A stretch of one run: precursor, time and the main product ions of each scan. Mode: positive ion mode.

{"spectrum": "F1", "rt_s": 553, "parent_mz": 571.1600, "masses": [439.1481,462.3445,491.2339,506.1873,507.0613,509.0699,510.2209,511.0448,517.1369,523.1652,524.1215,525.0890,526.1427,526.6820,527.4190,532.1402,534.3146,535.1058,535.9329,540.2014,541.1849,542.2474,548.5584,552.2305,553.1426,554.1281,561.9398,562.7607], "heights": [2.5,3.0,8.9,5.5,3.2,7.9,4.2,3.1,4.3,4.2,3.1,8.4,12.8,2.9,14.0,2.9,4.8,24.5,4.2,7.6,5.7,3.7,3.1,49.0,100.0,21.2,6.8,7.4]}

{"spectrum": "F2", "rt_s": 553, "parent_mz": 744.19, "masses": [429.1556,539.3962,579.7228,641.9478,646.0491,664.2479,667.2819,681.2017,681.8404,683.2092,697.3571,698.3816,699.2421,700.1866,700.8059,707.2915,708.2284,708.9724,713.4364,714.3167,716.1504,720.2225,721.6938,722.2593,725.2980,726.1411,726.8505,727.3859], "heights": [3.8,4.1,3.3,3.5,5.0,5.6,3.5,8.8,3.5,3.3,3.8,7.0,4.9,18.2,9.0,8.0,19.4,5.4,11.9,7.1,4.8,3.7,5.0,3.1,49.3,100.0,3.4,6.1]}

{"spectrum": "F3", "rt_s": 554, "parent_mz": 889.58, "masses": [422.3694,458.0652,465.1131,611.0009,647.0876,702.2670,730.2169,747.6409,748.2479,761.1842,769.1553,778.5519,791.5084,809.5272,812.1648,814.2145,816.5557,827.2769,830.0302,844.1712,845.2657,852.9660,853.5663,858.9827,862.1956,864.7344,871.1481,871.9852], "heights": [4.4,4.8,7.4,6.4,4.1,3.8,4.0,6.1,5.1,5.8,7.6,8.6,4.3,7.1,4.3,16.8,4.6,5.4,5.7,4.4,19.0,7.1,9.9,18.3,3.8,4.0,100.0,10.2]}

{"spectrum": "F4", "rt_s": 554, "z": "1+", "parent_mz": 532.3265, "masses": [370.3294,371.2661,396.3498,400.3348,401.2466,412.3298,414.2757,430.3066,431.2572,470.3402,472.3678,488.2304,496.2389,497.0529,502.1816,514.1525,515.0784], "heights": [100.0,22.1,3.2,28.9,7.3,2.4,4.5,42.9,9.1,2.9,3.6,4.0,5.3,3.0,2.5,29.8,10.3]}

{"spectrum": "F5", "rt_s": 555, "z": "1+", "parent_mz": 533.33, "masses": [370.2076,371.3037,372.2088,396.3787,400.2915,401.3687,402.2995,412.4294,414.3669,430.2503,431.3281,432.2299,471.2079,472.1863,473.3116,487.2779,489.1316,490.3808,497.0832,498.1510,501.1901,503.3795,514.3809,515.2157,516.1530,524.1459,533.3300], "heights": [100.0,51.0,9.4,2.9,28.3,13.0,2.6,2.8,2.3,41.1,24.7,2.7,4.1,4.0,3.3,2.8,5.4,2.2,8.3,3.9,2.0,2.9,12.1,45.1,11.3,2.3,8.3]}

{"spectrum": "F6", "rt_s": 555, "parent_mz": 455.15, "masses": [356.2645,367.2004,375.1581,390.4461,391.1857,392.1955,393.1945,394.1194,395.1503,401.0577,407.0847,408.1344,409.1465,410.2096,411.1882,412.3173,418.2239,419.0649,420.0020,422.1290,423.0812,424.0288,425.1742,427.2298,436.1841,437.1205,438.1300,446.2827], "heights": [3.0,3.0,2.3,2.4,4.8,5.3,5.3,8.5,5.7,4.3,4.3,6.1,15.2,14.8,11.8,3.9,9.2,18.8,3.7,2.2,10.7,6.9,5.3,4.3,60.2,100.0,15.9,5.1]}

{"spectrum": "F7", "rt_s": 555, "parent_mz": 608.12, "masses": [450.1789,490.2733,504.2765,508.1398,518.4685,532.1661,544.1612,545.1882,546.3033,547.0961,547.8997,554.9086,562.1205,563.3217,564.2471,571.2737,572.1013,573.1166,575.3365,576.1965,577.2462,578.0500,585.6001,589.2369,590.1581,591.0494,598.4095,599.1569], "heights": [3.2,2.8,3.5,2.9,2.7,2.7,3.8,6.8,6.8,2.9,3.3,4.1,7.3,10.4,11.5,10.9,13.6,11.7,3.5,4.9,4.5,11.4,4.4,67.6,100.0,13.1,3.8,6.2]}

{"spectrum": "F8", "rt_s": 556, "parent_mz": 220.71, "masses": [132.8928,145.9892,148.0760,148.9441,149.9157,150.8971,152.0694,152.9439,160.1392,161.0150,162.1053,163.0085,163.9392,174.0658,174.9604,176.0316,176.9504,178.1227,179.0766,188.0477,189.2117,189.9731,191.0991,192.1162,193.0503,202.0729,202.9715,204.1300], "heights": [2.3,3.6,2.6,5.2,4.4,4.1,10.4,4.4,2.7,3.3,6.0,4.8,6.5,13.9,13.4,8.8,18.1,5.2,12.4,4.8,2.9,5.8,8.0,33.4,13.9,100.0,57.7,9.8]}

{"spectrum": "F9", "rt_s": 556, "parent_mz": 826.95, "masses": [304.1664,350.2032,370.1747,573.3655,626.1396,632.9587,680.5430,754.3159,764.2226,770.4026,772.1326,773.9836,781.1309,782.2106,783.0527,787.8046,790.0994,790.9936,794.9673,796.3551,796.9960,797.6151,798.6078,805.6008,808.1847,809.1802,812.1937,817.3209], "heights": [3.6,6.9,3.8,3.8,4.0,3.9,3.6,3.8,6.6,3.7,3.6,5.4,5.5,5.4,10.6,3.9,17.8,6.7,4.0,7.0,8.8,4.0,3.5,5.8,100.0,50.3,4.4,4.3]}

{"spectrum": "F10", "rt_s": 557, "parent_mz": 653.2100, "masses": [382.2173,525.1537,566.2512,589.4653,590.2463,590.8845,591.4171,593.0237,599.2395,605.1970,606.4367,606.9725,607.4808,608.3328,609.3045,616.0325,617.1379,617.9799,621.5119,622.4184,623.2610,631.0744,634.2633,635.1488,636.2307,643.9730], "heights": [2.0,2.1,2.2,2.3,2.4,2.6,4.3,2.3,5.4,4.0,3.3,2.1,2.9,3.5,11.8,3.8,21.6,3.5,3.4,6.7,7.3,4.3,16.4,100.0,9.4,4.6]}

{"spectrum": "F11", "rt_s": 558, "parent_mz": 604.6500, "masses": [518.1230,524.1349,524.9976,531.3281,532.2552,540.2766,542.2502,543.2527,544.1345,550.1094,550.9507,558.9053,559.4151,560.1322,561.2698,568.2435,569.0551,573.1279,574.0107,574.5496,575.0974,575.9561,585.5977,586.1596,587.1520,588.1397,595.1865,595.7514], "heights": [3.3,3.6,4.7,3.8,2.9,2.8,4.0,8.2,7.4,3.6,3.9,8.3,3.8,18.1,15.2,16.8,17.7,3.4,9.1,5.8,4.4,2.9,6.3,100.0,71.1,3.0,6.2,3.8]}

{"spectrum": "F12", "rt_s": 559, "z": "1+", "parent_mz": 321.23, "masses": [147.1048,218.1486,219.1392,230.9926,234.1301,235.2081,243.1483,247.2576,249.0565,257.1323,259.1377,260.0852,261.1300,262.1313,263.1855,265.2338,273.0532,275.1066,277.1632,279.1381,285.0986,286.2320,289.0988,291.1944,293.2118,303.1437,304.1448,311.9746], "heights": [2.6,2.2,3.7,2.1,2.1,3.8,2.1,2.5,2.9,4.1,4.8,3.0,7.7,2.1,4.8,3.3,2.5,15.2,14.4,2.2,8.2,2.5,6.1,8.2,6.1,100.0,15.8,4.2]}

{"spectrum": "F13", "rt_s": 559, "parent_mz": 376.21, "masses": [260.2313,270.1768,274.1302,288.2378,303.1298,311.2466,312.1108,313.1158,314.1822,315.1365,316.2104,329.2584,330.2446,331.1754,332.1873,339.3042,340.2152,341.1131,344.2532,345.3417,346.3057,347.3090,348.2061,357.2404,358.2242,359.1027,366.7096,367.3908], "heights": [2.4,3.0,3.2,3.1,2.6,2.5,3.5,4.5,4.0,3.0,4.3,4.4,7.9,9.4,12.2,2.7,13.7,3.3,2.4,4.3,5.7,2.5,4.9,23.5,100.0,18.7,4.4,3.0]}

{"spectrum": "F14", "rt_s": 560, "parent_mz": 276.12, "masses": [159.0957,161.0888,165.1181,173.1387,175.0068,189.0408,192.0770,202.2369,203.0997,204.0707,213.1102,216.1877,217.1428,229.1310,230.1199,231.0300,232.0972,233.1038,234.0249,241.1201,245.1613,246.1185,247.1112,248.2576,257.1365,258.1180,259.1401,261.1748], "heights": [4.1,4.0,3.7,3.3,4.7,7.3,4.9,3.3,5.0,4.4,8.3,4.0,4.2,8.4,20.8,4.6,15.3,5.1,6.8,4.0,3.6,6.0,6.9,7.5,13.1,100.0,7.9,3.5]}

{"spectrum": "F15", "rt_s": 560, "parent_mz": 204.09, "masses": [125.9266,137.9588,144.1236,148.0489,158.0894,160.9985,162.0431,167.9517,176.0858,185.9693,186.9384,189.1036], "heights": [35.6,4.8,3.6,2.9,2.5,3.6,3.8,21.7,8.4,100.0,10.8,3.3]}

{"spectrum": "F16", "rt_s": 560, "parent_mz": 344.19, "masses": [148.0157,215.0970,228.0396,243.0618,254.2910,280.1384,281.1954,282.2855,284.1091,285.1064,296.1071,298.1349,299.1211,300.1746,302.0580,308.1925,309.0661,312.2565,313.9490,315.2984,316.1813,323.7025,325.1460,326.1532,327.0218,334.9582], "heights": [100.0,3.6,2.5,21.0,2.8,4.5,3.0,4.1,4.7,2.2,2.3,10.7,5.5,9.8,2.6,5.8,4.6,2.4,3.6,2.2,4.3,2.1,13.4,79.4,14.0,5.9]}

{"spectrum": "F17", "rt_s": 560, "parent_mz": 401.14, "masses": [249.0377,292.3447,297.1295,301.1420,309.2959,329.1094,336.9742,338.0903,339.0670,340.1353,341.1417,347.1054,353.9923,354.7307,355.2761,356.1876,357.1163,358.1624,364.7705,365.3197,369.0927,371.0904,372.4476,373.2739,382.3098,383.1577,384.1315,392.0342], "heights": [2.6,4.7,2.6,4.1,2.6,3.0,5.8,3.8,7.6,3.1,4.9,3.4,3.4,3.5,13.7,7.3,17.9,6.0,6.4,6.8,6.2,8.4,2.7,6.5,32.7,100.0,13.6,6.6]}

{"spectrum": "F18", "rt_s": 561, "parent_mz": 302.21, "masses": [138.1507,142.0893,171.1654,187.9791,202.1895,214.1673,224.0762,228.0624,230.2197,232.0572,240.0961,242.0943,243.1057,243.9921,246.1322,256.1366,257.1394,258.1793,259.0598,259.8353,266.2448,270.1464,272.0716,274.1309,283.3462,284.1707,285.0487,287.1374], "heights": [5.6,4.0,5.3,4.1,5.5,10.2,12.9,5.5,4.1,6.3,4.9,12.5,8.7,3.8,5.7,22.9,5.7,15.2,4.3,5.4,6.2,5.2,6.0,11.6,8.6,100.0,17.8,16.5]}

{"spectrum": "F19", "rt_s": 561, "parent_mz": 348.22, "masses": [159.0698,244.1285,260.2351,262.1849,268.2215,274.0619,276.1794,277.1219,284.0953,285.0027,286.1089,287.2814,288.2264,289.1210,302.1238,303.1544,304.2106,305.2444,312.1296,313.0963,316.0535,317.2803,318.2367,320.1945,329.2936,330.1060,331.1365,339.7516], "heights": [2.4,3.1,3.6,7.4,2.7,3.5,3.4,2.5,5.2,3.2,5.3,2.8,8.9,3.3,19.1,4.6,19.7,3.4,15.6,6.9,7.8,4.3,9.1,3.2,5.9,100.0,37.3,3.8]}

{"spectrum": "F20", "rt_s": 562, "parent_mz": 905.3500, "masses": [289.1436,422.1956,437.9493,451.2002,489.1149,501.1973,660.0082,707.0775,806.2405,807.3156,809.2967,815.1968,824.7018,825.2436,835.6014,839.1102,843.2094,855.6384,857.1666,859.2254,860.5381,861.1136,861.6243,869.0934,875.3744,886.3166,887.1285,888.3323], "heights": [4.3,4.3,5.5,4.7,7.0,4.2,5.4,5.1,4.6,4.6,6.0,6.7,5.7,8.4,4.2,9.9,12.3,9.0,9.5,10.1,10.1,24.6,6.2,27.1,19.9,21.6,100.0,5.2]}

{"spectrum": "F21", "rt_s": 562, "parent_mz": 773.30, "masses": [362.0643,391.3704,477.1267,581.0112,589.2452,613.3480,639.3259,655.3834,690.8732,695.0184,699.3073,700.6085,701.4031,709.9470,711.1606,713.2075,716.3337,719.1890,725.2889,729.3362,736.4371,737.3250,741.4897,743.2174,751.3548,754.6096,755.1592,756.2061], "heights": [2.3,3.2,2.2,3.4,3.1,2.7,2.3,2.7,2.4,2.7,2.5,2.5,3.8,3.2,4.5,3.2,3.4,4.3,2.3,26.8,3.5,16.0,2.5,15.4,3.0,6.3,100.0,6.3]}

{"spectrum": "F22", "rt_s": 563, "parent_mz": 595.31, "masses": [400.2082,425.1584,450.3087,492.2184,493.2989,513.0527,514.6260,515.2553,531.2179,533.3058,535.3804,541.1116,542.0167,549.2368,550.2955,551.2358,552.3287,558.5721,559.1856,560.2048,563.2065,565.2056,566.2439,575.9974,577.1202,578.1829,585.8179,586.4786], "heights": [2.9,3.8,2.2,2.4,2.8,2.7,3.0,2.9,3.2,4.7,2.4,4.6,3.0,8.0,7.3,12.8,3.9,3.3,15.7,6.8,6.7,8.1,3.3,2.7,100.0,87.6,5.4,4.1]}

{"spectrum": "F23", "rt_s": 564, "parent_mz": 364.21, "masses": [205.0281,274.9447,290.1631,291.0813,292.1573,300.2878,302.1024,303.1959,304.2222,305.2977,316.1877,317.1660,318.2211,319.1540,320.2502,321.2051,322.1411,328.0865,329.0545,332.1721,333.1934,334.2954,335.2149,336.2097,345.2435,346.1543,347.0326,355.1559], "heights": [3.4,2.4,2.6,3.2,2.6,4.3,6.6,5.5,6.4,3.6,3.8,6.6,15.8,11.2,11.9,3.8,2.7,11.3,5.5,5.8,4.1,10.5,3.2,3.4,25.5,100.0,15.1,4.0]}

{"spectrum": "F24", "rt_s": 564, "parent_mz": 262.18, "masses": [148.0957,162.0814,173.9789,175.1028,176.1222,177.9919,188.0336,189.0426,192.1423,201.1795,202.0652,203.1219,204.2235,206.0722,215.1292,216.0059,217.2320,218.0745,219.2777,220.1087,230.1583,232.0712,233.0910,234.1816,243.1989,244.0660,245.0730,247.1141], "heights": [2.4,3.4,5.1,6.4,5.2,6.7,22.4,8.6,3.0,3.1,12.8,13.9,4.7,3.2,8.8,13.0,2.5,8.8,2.4,7.8,3.5,5.0,3.0,6.0,3.3,100.0,10.1,4.1]}

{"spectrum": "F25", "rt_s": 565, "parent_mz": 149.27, "masses": [54.8955,78.9560,81.0000,83.0358,91.1130,93.0544,107.0549,108.1009,112.8644,119.0265,120.9395,131.0772], "heights": [6.9,3.4,2.1,3.3,5.4,13.0,19.3,27.3,7.1,5.3,100.0,71.4]}

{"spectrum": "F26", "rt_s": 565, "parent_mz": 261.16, "masses": [84.9120,173.1177,174.2059,175.1129,176.0924,187.1762,188.1050,189.0311,191.1593,200.0551,201.0151,202.1030,205.1366,215.0569,216.1360,216.9501,218.0463,219.0817,225.0831,229.1614,230.1394,231.0353,233.0796,242.2048,243.0617,244.0721,245.1955,251.8314], "heights": [4.0,6.9,3.5,23.0,4.5,4.6,71.9,6.3,4.0,3.5,15.9,9.4,6.0,21.4,4.0,8.2,7.0,28.9,6.9,8.1,3.7,10.9,14.0,10.2,100.0,15.2,4.1,5.6]}

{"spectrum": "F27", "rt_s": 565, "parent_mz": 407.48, "masses": [292.2755,293.2943,308.1373,317.1803,335.2492,336.0467,342.9711,345.1393,346.1920,347.2266,348.1121,359.2363,361.2223,362.1229,363.1645,364.2445,371.2387,372.2507,375.2581,377.2205,377.9418,379.1495,380.1230,389.1466,390.2004,391.1083,397.7990,399.3992], "heights": [3.4,2.9,2.7,2.5,3.3,3.3,2.9,8.4,8.3,3.6,5.9,3.2,11.8,10.0,12.2,12.1,12.6,8.0,4.4,12.2,3.7,4.5,3.6,100.0,59.2,3.0,4.0,2.4]}

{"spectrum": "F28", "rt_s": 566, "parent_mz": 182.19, "masses": [82.8960,99.9824,135.9242,139.9854,154.0473,164.0159,164.9386], "heights": [7.0,100.0,2.5,6.1,3.3,10.1,2.3]}

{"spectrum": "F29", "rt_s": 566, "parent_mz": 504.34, "masses": [264.2988,289.1486,386.2769,440.0269,441.0886,442.2283,443.3071,444.1697,451.1030,458.0857,459.1223,460.1918,461.2967,468.2109,469.0255,472.1608,472.9669,473.6571,474.1983,476.1890,483.2144,485.6923,486.2388,487.1117,488.3253,494.7148,495.5071], "heights": [2.4,2.5,2.8,4.0,2.2,7.4,2.7,2.2,3.5,5.6,46.7,13.2,5.7,22.2,18.7,7.3,2.1,2.2,13.0,6.5,2.3,3.5,100.0,33.2,2.1,2.6,6.2]}

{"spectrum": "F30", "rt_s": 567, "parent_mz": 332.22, "masses": [161.0446,202.0325,218.0675,218.9872,232.1183,233.0281,242.3070,250.2806,258.2108,260.1997,262.2199,268.2370,270.2242,272.1889,274.2249,286.1165,287.0978,288.0892,290.2381,296.2081,296.9450,300.1920,302.1174,304.1161,314.1278,315.0915,323.0005,323.6808], "heights": [2.6,3.4,2.5,6.2,2.3,2.1,4.5,2.0,2.9,3.4,2.8,2.1,9.4,11.2,4.4,12.7,2.6,25.2,2.6,10.2,5.1,2.5,4.1,10.4,100.0,18.1,5.7,2.4]}

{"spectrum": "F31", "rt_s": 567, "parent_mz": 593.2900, "masses": [217.0685,217.9669,276.1017,277.2169,398.2013,399.1087,459.0532,472.2832,520.8789,530.4179,531.3068,532.2963,533.2243,545.2410,547.2463,548.2116,549.2006,550.1589,556.3506,557.0558,558.1331,563.2322,574.3686,575.1989,576.2609,581.0242,583.5734,584.4598], "heights": [12.9,10.1,7.6,3.9,21.6,2.7,3.0,3.0,3.7,2.8,12.8,5.5,3.3,3.7,7.2,8.1,14.2,6.7,3.2,16.5,4.2,10.7,9.1,100.0,28.8,5.4,6.8,6.9]}

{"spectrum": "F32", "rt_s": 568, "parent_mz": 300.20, "masses": [170.0591,172.0012,212.1042,226.1121,228.2134,230.2705,237.1334,238.0577,239.0402,240.1145,241.1066,242.0552,244.2202,252.0553,254.1134,255.1561,256.1862,257.1369,258.1679,264.1931,265.0857,270.1355,272.0483,281.2948,282.0807,283.1732,290.6831,300.2043], "heights": [10.5,3.6,4.5,6.0,4.4,3.6,3.1,7.5,3.6,19.2,5.5,3.6,4.5,5.7,12.1,5.5,18.2,3.3,5.1,10.3,6.1,13.7,11.8,3.1,100.0,14.5,4.0,66.7]}

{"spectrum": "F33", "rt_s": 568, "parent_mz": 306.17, "masses": [150.0789,188.1086,189.1108,205.1185,220.1194,232.0149,234.2324,244.1660,245.1219,246.1547,250.1978,258.2841,259.1601,260.1283,261.0761,262.1604,264.2431,268.1620,270.2567,271.1879,274.1127,275.0831,276.1377,277.2500,278.2050,287.1915,288.1188,289.0736], "heights": [2.8,3.1,2.9,4.5,4.9,3.9,4.2,7.6,8.4,9.6,3.4,3.0,11.9,25.1,4.1,13.3,3.1,4.2,9.1,5.2,5.1,14.6,14.8,4.0,8.6,29.7,100.0,14.7]}

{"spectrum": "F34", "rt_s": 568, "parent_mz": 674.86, "masses": [461.2509,496.0310,547.4468,574.4179,586.2623,594.2890,595.2370,603.0228,608.4375,610.2939,612.2621,620.4116,621.1999,628.0311,629.3344,630.2841,631.3011,637.2753,638.2504,639.1482,644.2380,645.3372,647.2949,651.0222,656.1623,657.1312,658.2300,665.3641], "heights": [3.7,4.3,2.7,3.5,3.1,8.6,6.1,3.2,3.3,4.6,15.4,6.9,4.0,6.4,9.1,27.9,9.1,3.7,14.3,15.7,8.8,8.8,2.6,3.5,100.0,56.1,3.6,8.1]}

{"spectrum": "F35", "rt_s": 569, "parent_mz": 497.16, "masses": [366.1190,369.2482,394.0369,410.1040,414.9757,417.2607,423.0058,433.1065,435.1775,437.0366,443.0929,449.2464,450.1754,451.1002,452.1497,453.3204,460.3166,461.1548,462.0385,464.8727,466.2766,467.3049,469.2188,478.2548,479.1691,480.0847,488.0547], "heights": [2.3,2.8,5.0,5.5,2.5,3.8,2.7,2.4,4.5,4.4,3.9,2.8,2.2,15.6,5.1,13.5,6.8,25.2,7.8,2.5,3.4,9.4,3.3,29.6,100.0,11.3,6.7]}

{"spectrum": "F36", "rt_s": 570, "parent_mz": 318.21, "masses": [158.1009,172.1716,176.0157,214.1787,232.1925,243.9959,256.1901,258.1914,259.1305,260.1667,272.1552,274.2088,276.1867,282.1712,283.1505,288.1061,290.1838,300.1740,301.1551], "heights": [2.7,15.9,2.9,100.0,4.3,2.4,2.2,4.2,4.4,2.4,9.6,10.9,2.2,5.6,2.8,4.7,4.1,54.1,7.3]}

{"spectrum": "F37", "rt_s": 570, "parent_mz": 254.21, "masses": [128.0299,162.0321,166.1292,180.0542,181.9917,185.9375,194.2123,196.2294,198.1412,208.0121,210.0897,211.9980,218.1014,219.0430,222.0653,224.1306,226.1574,236.0140,237.0362,239.1668,244.8359], "heights": [2.1,2.2,2.6,90.2,2.7,2.1,3.6,3.0,2.6,16.2,7.6,6.2,8.4,3.3,4.8,5.1,11.1,100.0,14.3,2.5,7.2]}

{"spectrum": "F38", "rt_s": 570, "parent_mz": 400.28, "masses": [172.0652,183.0839,201.0660,229.1062,242.1203,260.1857,263.0873,276.0056,291.9938,336.3281,337.1223,338.0918,340.1050,342.0152,352.1919,354.0775,355.0522,356.1373,357.0098,364.0951,365.0285,368.1288,370.0234,372.1375,373.0596,382.1801,383.1881,391.2100], "heights": [12.9,3.6,3.1,19.7,5.2,26.5,2.5,2.7,4.4,2.8,2.6,6.5,6.4,3.7,5.0,14.1,8.3,12.7,5.8,14.2,9.8,2.7,9.5,5.5,3.4,100.0,21.7,2.8]}

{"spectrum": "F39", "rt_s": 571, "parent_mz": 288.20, "masses": [134.0615,169.9555,172.1302,198.1173,200.1282,214.2161,228.1020,232.1823,242.1811,243.1570,244.1427,252.1565,256.0194,258.1584,260.2574,269.2462,270.1644,271.2079], "heights": [8.1,2.9,10.5,6.3,25.9,6.8,6.8,2.4,54.4,3.3,6.4,2.1,4.9,2.3,4.0,2.2,100.0,4.8]}

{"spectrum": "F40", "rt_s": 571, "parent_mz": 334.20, "masses": [204.1903,230.0887,234.2296,244.1516,246.1203,248.0794,260.0886,262.1439,264.1889,271.2168,272.2120,274.1253,275.1211,287.1061,288.1124,289.1984,290.1578,292.2545,298.2068,299.1624,302.0572,304.1355,305.2551,306.0991,315.2003,316.1511,317.0480,324.8907], "heights": [2.8,2.7,4.3,3.8,3.8,2.1,2.8,2.7,3.2,2.4,6.7,8.9,5.8,2.6,15.5,8.4,14.2,3.0,8.7,4.8,5.4,6.6,2.7,6.1,10.4,100.0,17.2,7.7]}

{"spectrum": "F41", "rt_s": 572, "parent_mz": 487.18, "masses": [359.2546,396.4125,400.2707,407.1115,423.0878,424.3113,425.1528,426.0586,427.3043,428.3763,433.1697,439.2139,440.1461,441.0833,442.3372,443.2701,450.2614,451.1321,452.0637,454.2119,455.0217,456.3600,457.2510,458.1550,468.3008,469.1104,470.0893,471.7937], "heights": [4.5,4.0,3.6,5.0,4.3,6.8,6.4,4.5,5.8,3.4,5.9,3.6,4.8,13.1,16.8,21.8,11.4,21.8,4.4,4.6,3.7,9.2,9.8,3.3,88.9,100.0,16.0,2.9]}

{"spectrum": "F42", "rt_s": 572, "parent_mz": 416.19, "masses": [204.1315,300.1674,315.2632,317.3362,338.1821,342.0746,344.3065,352.2993,353.0585,354.1021,355.0840,356.1714,357.1609,369.1137,370.1341,371.1485,372.1399,373.1236,374.0215,380.1703,380.9561,384.1325,385.1779,386.1335,388.1742,397.3020,398.0918,399.1121], "heights": [3.0,3.8,2.8,2.7,4.2,3.8,3.4,4.2,3.4,3.7,7.4,4.9,2.9,4.1,16.0,5.5,17.7,4.7,2.6,17.4,15.1,4.8,7.6,9.7,6.2,15.3,100.0,24.9]}

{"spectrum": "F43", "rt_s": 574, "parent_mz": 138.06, "masses": [68.8921,94.9908,95.9926,97.0740,110.0386,111.0128,119.9181], "heights": [4.6,6.8,54.9,10.8,6.2,8.0,100.0]}

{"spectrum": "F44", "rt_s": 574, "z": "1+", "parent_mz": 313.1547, "masses": [148.0331,149.0148,166.0166,263.9629,267.0213,285.1547,295.0813,296.1587], "heights": [6.4,14.1,28.8,2.1,3.8,3.4,27.7,100.0]}

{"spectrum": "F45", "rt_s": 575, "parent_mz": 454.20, "masses": [220.0426,248.1759,262.0740,263.1135,276.1668,334.1371,335.1266,348.2322,356.2420,373.1577,374.2686,380.2396,392.0876,393.1975,400.2172,407.1669,408.2090,409.2380,410.1334,411.1222,417.2961,418.2205,419.2613,424.1688,425.1249,435.2366,436.1689,437.1907], "heights": [18.1,6.5,8.6,9.5,6.9,17.5,5.6,5.6,4.3,4.0,4.1,4.1,95.6,29.2,5.6,5.6,6.5,10.6,37.8,10.2,6.5,26.6,7.8,6.6,5.0,34.0,100.0,24.4]}

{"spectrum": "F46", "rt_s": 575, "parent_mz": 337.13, "masses": [143.9648,152.1096,196.0105,226.1350,238.1547,262.9690,265.1022,272.2579,273.1127,274.2893,275.1609,276.3319,277.0827,289.1488,290.1492,291.0969,292.1537,293.1708,294.1023,300.0872,301.1357,305.0075,307.1103,309.0438,318.2046,319.0678,320.0886,327.9376], "heights": [5.4,4.2,4.4,4.6,4.2,5.7,5.0,5.6,4.3,8.0,5.0,5.5,9.1,4.6,9.7,25.6,8.9,14.3,4.7,9.9,13.4,7.3,6.8,11.2,76.3,100.0,17.4,5.2]}

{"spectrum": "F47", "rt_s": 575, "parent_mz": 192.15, "masses": [69.8779,81.8713,96.0091,96.9634,97.9467,105.0501,107.0512,108.0141,109.8894,111.9519,118.8729,122.0106,122.9663,123.9386,133.0376,134.1089,134.9707,136.0582,146.1262,146.9098,148.0036,150.0232,162.0410,163.1093,164.1579,174.0844,174.9910,177.0216], "heights": [17.1,8.8,6.2,3.9,7.3,5.8,6.5,5.5,13.5,20.0,8.1,5.2,4.6,41.4,27.2,3.5,5.3,28.2,3.8,4.2,9.3,100.0,6.3,8.0,12.3,25.1,30.3,67.4]}

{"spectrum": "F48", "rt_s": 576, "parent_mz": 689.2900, "masses": [419.2853,537.1991,559.3233,602.1070,607.0146,609.2131,617.3358,625.6602,626.4282,627.2034,629.0444,633.5590,635.1908,636.3353,644.3606,645.3898,652.5101,653.2059,658.3459,659.2629,667.9508,670.4156,671.1446,672.0317,673.1608,675.1897,679.6456,680.3432], "heights": [4.9,3.5,5.5,3.5,6.1,3.4,3.6,4.8,6.5,21.9,6.7,6.3,4.0,5.0,7.4,21.4,3.6,19.7,7.3,19.8,5.0,31.6,100.0,15.0,4.3,4.2,10.9,5.2]}

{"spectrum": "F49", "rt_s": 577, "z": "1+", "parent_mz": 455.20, "masses": [176.0165,178.1729,220.1549,221.1180,248.1038,262.1564,263.0900,276.1073,277.2079,288.1350,334.1702,335.2430,374.1513,392.2035,393.1443,394.1951,400.2006,409.0980,410.2712,411.1811,412.2234,418.1991,419.1625,424.2213,425.0681,436.1981,437.1383,438.1544], "heights": [5.3,8.9,29.2,5.5,9.3,12.4,14.0,13.1,6.0,5.8,23.6,6.7,4.8,100.0,38.8,48.9,6.9,4.6,49.8,19.5,21.9,27.2,12.9,6.8,4.8,39.1,51.2,21.1]}

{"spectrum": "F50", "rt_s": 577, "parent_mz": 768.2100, "masses": [554.0144,556.3072,664.0409,676.3027,680.1453,687.8281,696.1367,705.3570,706.0157,706.7481,714.6594,721.1125,722.2067,723.5588,724.2700,725.1366,732.2675,734.7312,737.3826,738.2480,739.3696,746.1904,748.6270,749.2766,750.1777,751.1191,752.9111,759.1079], "heights": [4.1,4.1,4.6,6.0,10.2,6.3,5.1,8.1,4.8,4.4,9.6,5.6,9.0,11.1,18.3,10.5,17.0,4.3,4.7,10.5,9.5,7.3,7.2,25.5,100.0,10.8,4.3,13.4]}

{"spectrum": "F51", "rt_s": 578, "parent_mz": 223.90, "masses": [123.9663,138.0904,149.0832,149.8688,152.9309,154.0598,158.9844,161.0943,163.0405,163.9477,165.1360,166.1460,167.1100,177.0646,177.9975,179.1883,180.0421,181.1235,182.1276,188.0570,191.0620,193.1684,194.1695,194.9987,196.1043,205.0172,206.0456,206.9739], "heights": [4.7,3.6,3.4,6.5,2.9,2.8,3.3,3.9,15.5,12.6,11.7,6.2,3.8,17.4,12.5,13.4,8.9,11.1,9.2,5.0,3.0,6.3,8.0,15.6,8.6,86.9,100.0,14.3]}

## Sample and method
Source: Ircinia campana
Acquired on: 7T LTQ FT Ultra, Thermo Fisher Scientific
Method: reverse phase LC, positive ESI, FT-ICR
Setting: near-shore hard bottom reef
Material: seawater dissolved organic matter extract
Treatment: inhalant reef water
Study: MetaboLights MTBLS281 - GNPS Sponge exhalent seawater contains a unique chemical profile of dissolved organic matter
